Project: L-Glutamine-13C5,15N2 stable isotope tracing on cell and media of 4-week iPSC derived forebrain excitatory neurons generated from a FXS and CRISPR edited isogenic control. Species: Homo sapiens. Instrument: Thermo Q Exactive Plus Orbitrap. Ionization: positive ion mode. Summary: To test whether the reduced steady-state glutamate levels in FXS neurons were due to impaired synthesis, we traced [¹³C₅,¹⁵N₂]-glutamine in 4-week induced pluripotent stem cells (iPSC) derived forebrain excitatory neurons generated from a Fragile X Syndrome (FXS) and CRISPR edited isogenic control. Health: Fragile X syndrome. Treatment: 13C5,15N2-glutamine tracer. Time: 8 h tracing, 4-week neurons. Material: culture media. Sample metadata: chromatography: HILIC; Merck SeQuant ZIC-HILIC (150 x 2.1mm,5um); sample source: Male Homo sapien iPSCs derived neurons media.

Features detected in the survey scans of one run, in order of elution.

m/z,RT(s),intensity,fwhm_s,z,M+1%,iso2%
131.082,475,3.0e5,17,-,-,-
279.159,475,2.5e5,36,-,-,-
89.068,476,8.5e5,11,-,-,-
132.056,476,7.7e5,7,-,-,-
165.051,476,4.9e5,14,-,-,-
261.118,476,4.2e5,13,-,-,-
386.146,476,3.3e5,8,-,-,-
338.122,478,6.8e5,18,-,-,-
150.080,478,6.3e5,7,-,-,-
135.080,478,2.9e5,17,-,-,-
309.129,478,2.4e5,7,-,-,-
175.072,479,6.6e5,11,-,-,-
405.209,479,5.0e5,8,-,-,-
115.088,479,4.4e5,35,-,-,-
178.059,479,3.5e5,11,-,-,-
96.045,479,3.2e5,58,-,-,-
194.102,479,3.2e5,18,-,-,-
218.150,479,2.3e5,6,-,-,-
102.092,479,2.2e5,8,-,-,-
100.051,479,2.0e5,35,-,-,-
217.129,480,1.0e6,11,-,-,-
158.046,480,9.8e5,21,-,-,-
133.053,480,8.2e5,6,-,-,-
169.058,480,6.8e5,17,-,-,-
112.095,480,2.7e5,7,-,-,-
142.086,480,2.4e5,27,-,-,-
170.058,482,9.7e5,16,-,-,-
126.055,482,6.5e5,47,-,-,-
375.196,482,4.0e5,18,-,-,-
175.066,482,2.5e5,21,-,-,-
101.071,483,9.1e5,18,-,-,-
95.061,483,7.3e5,50,-,-,-
136.012,483,4.2e5,11,-,-,-
90.062,483,3.0e5,8,-,-,-
367.150,483,2.4e5,10,-,-,-
171.052,483,2.3e5,7,-,-,-
93.045,483,2.3e5,20,-,-,-
227.175,483,2.2e5,13,-,-,-
73.085,483,2.2e5,30,-,-,-
75.057,483,2.1e5,14,-,-,-
89.057,485,8.7e5,7,-,-,-
192.043,485,8.2e5,21,-,-,-
126.022,485,8.0e5,10,-,-,-
102.068,485,4.7e5,8,-,-,-
230.186,485,4.6e5,10,-,-,-
175.084,485,3.4e5,13,-,-,-
174.075,485,3.1e5,18,-,-,-
143.082,485,2.5e5,8,-,-,-
180.103,486,7.2e5,16,-,-,-
86.045,486,6.0e5,18,-,-,-
174.086,486,6.0e5,17,-,-,-
329.136,486,4.2e5,18,-,-,-
307.167,486,3.7e5,16,-,-,-
178.087,486,2.6e5,14,-,-,-
139.087,486,2.6e5,24,-,-,-
112.071,486,2.2e5,14,-,-,-
176.087,488,9.5e5,14,-,-,-
129.068,488,6.9e5,13,-,-,-
170.055,488,5.6e5,6,-,-,-
189.123,488,5.2e5,11,-,-,-
82.052,488,4.5e5,11,-,-,-
173.083,488,3.8e5,16,-,-,-
125.108,488,3.3e5,25,-,-,-
428.036,488,3.3e5,10,-,-,-
172.133,488,2.8e5,34,-,-,-
291.640,488,2.4e5,21,-,-,-
145.134,488,2.4e5,24,-,-,-
217.083,488,2.4e5,13,-,-,-
252.144,488,2.2e5,28,-,-,-
141.066,488,2.1e5,17,-,-,-
235.081,488,2.0e5,17,-,-,-
105.085,488,1.6e5,14,-,-,-
132.102,489,9.9e5,225,-,-,-
151.078,489,9.9e5,14,-,-,-
172.080,489,9.1e5,14,-,-,-
542.068,489,7.1e5,13,-,-,-
106.082,489,5.9e5,14,-,-,-
73.790,489,4.9e5,13,-,-,-
345.213,489,4.4e5,18,-,-,-
111.044,489,3.8e5,17,-,-,-
129.139,489,3.7e5,53,-,-,-
194.085,489,3.5e5,38,-,-,-
100.030,489,2.4e5,13,-,-,-
272.172,489,2.3e5,33,-,-,-
81.034,489,1.4e5,18,-,-,-
103.072,489,1.2e5,10,-,-,-
87.049,490,8.1e5,17,-,-,-
136.052,490,7.7e5,13,-,-,-
136.048,490,6.5e5,8,-,-,-
154.108,490,5.9e5,6,-,-,-
136.081,490,4.9e5,11,-,-,-
118.053,490,4.8e5,7,-,-,-
111.057,490,4.0e5,20,-,-,-
106.075,490,2.7e5,8,-,-,-
365.175,490,2.5e5,17,-,-,-
162.079,490,2.5e5,14,-,-,-
83.050,490,2.2e5,13,-,-,-
212.090,490,2.0e5,20,-,-,-
89.048,490,1.9e5,14,-,-,-
169.097,490,1.9e5,10,-,-,-
128.082,490,1.9e5,24,-,-,-
154.100,492,6.7e5,16,-,-,-
154.073,492,6.4e5,11,-,-,-
261.144,492,4.8e5,13,-,-,-
145.097,492,4.1e5,21,-,-,-
75.058,492,3.2e5,14,-,-,-
179.064,492,2.6e5,33,-,-,-
182.165,492,2.3e5,9,-,-,-
90.063,492,1.7e5,7,-,-,-
109.101,492,1.2e5,18,-,-,-
109.094,493,3.7e5,20,-,-,-
131.112,493,3.4e5,6,-,-,-
136.013,493,3.0e5,10,-,-,-
244.166,493,2.5e5,27,-,-,-
342.206,493,2.1e5,10,-,-,-
112.051,493,2.0e5,33,-,-,-
137.065,493,1.7e5,11,-,-,-
99.057,493,1.5e5,14,-,-,-
260.072,495,2.5e5,20,-,-,-
586.214,495,2.5e5,9,-,-,-
87.058,495,2.4e5,6,-,-,-
540.168,495,1.8e5,9,-,-,-
198.051,496,8.3e5,11,-,-,-
576.193,496,8.0e5,16,1,35,-
106.077,496,5.6e5,6,-,-,-
105.063,496,1.8e5,16,-,-,-
118.123,496,1.5e5,20,-,-,-
107.075,497,8.6e5,6,-,-,-
409.230,497,3.5e5,26,-,-,-
178.059,497,2.8e5,11,-,-,-
182.093,497,1.5e5,14,-,-,-
352.227,497,1.3e5,9,-,-,-
193.144,497,9.6e4,10,-,-,-
190.071,499,7.8e5,11,-,-,-
178.123,499,5.0e5,28,-,-,-
473.120,499,4.1e5,16,-,-,-
246.181,499,2.5e5,14,-,-,-
209.095,499,1.9e5,13,-,-,-
277.199,499,1.7e5,23,-,-,-
157.097,499,1.4e5,16,-,-,-
175.098,499,1.2e5,13,-,-,-
226.116,499,1.2e5,7,-,-,-
167.154,499,7.9e4,6,-,-,-
123.041,500,7.5e5,64,-,-,-
132.115,500,4.3e5,18,-,-,-
131.126,500,1.9e5,10,-,-,-
172.060,500,1.8e5,11,-,-,-
195.088,500,1.5e5,11,-,-,-
284.197,500,1.4e5,20,-,-,-
212.053,500,1.2e5,9,-,-,-
160.077,500,1.1e5,10,-,-,-
119.118,500,1.0e5,6,-,-,-
151.062,502,2.1e5,14,-,-,-
193.134,502,1.3e5,14,-,-,-
276.155,502,1.0e5,10,-,-,-
86.097,503,7.7e5,9,-,-,-
336.086,503,3.9e5,13,-,-,-
352.054,503,3.8e5,13,-,-,-
659.139,503,1.4e5,6,-,-,-
170.118,503,8.6e4,6,-,-,-
335.090,505,8.1e5,13,-,-,-
331.069,505,4.9e5,10,-,-,-
361.183,505,4.7e5,14,-,-,-
333.083,505,4.0e5,13,-,-,-
80.050,505,3.8e5,20,-,-,-
327.203,505,1.9e5,13,-,-,-
131.162,505,1.8e5,24,-,-,-
393.109,505,1.7e5,6,-,-,-
124.041,505,1.6e5,10,-,-,-
637.156,505,1.2e5,9,-,-,-
166.065,505,1.0e5,11,-,-,-
115.095,505,7.3e4,14,-,-,-
89.064,506,8.6e5,11,-,-,-
88.061,506,7.6e5,11,-,-,-
179.049,506,6.4e5,13,-,-,-
312.097,506,5.0e5,13,-,-,-
73.048,506,4.8e5,11,-,-,-
129.074,506,3.6e5,13,-,-,-
130.078,506,3.5e5,10,-,-,-
372.151,506,2.9e5,11,-,-,-
351.064,506,2.4e5,10,-,-,-
325.179,506,2.3e5,9,-,-,-
190.108,506,2.0e5,37,-,-,-
70.038,506,2.0e5,9,-,-,-
203.114,506,1.7e5,9,-,-,-
428.276,506,1.7e5,16,-,-,-
100.022,506,1.5e5,9,-,-,-
143.082,506,1.5e5,18,-,-,-
204.134,506,1.5e5,11,-,-,-
334.080,506,1.4e5,10,-,-,-
329.193,506,1.4e5,7,-,-,-
519.179,506,1.1e5,6,-,-,-
315.158,506,1.0e5,9,-,-,-
615.174,506,7.3e4,7,-,-,-
133.054,507,6.2e5,7,-,-,-
132.084,507,5.4e5,11,-,-,-
71.041,507,2.5e5,10,-,-,-
148.056,507,2.4e5,7,-,-,-
157.074,507,2.4e5,16,-,-,-
480.208,507,2.3e5,18,-,-,-
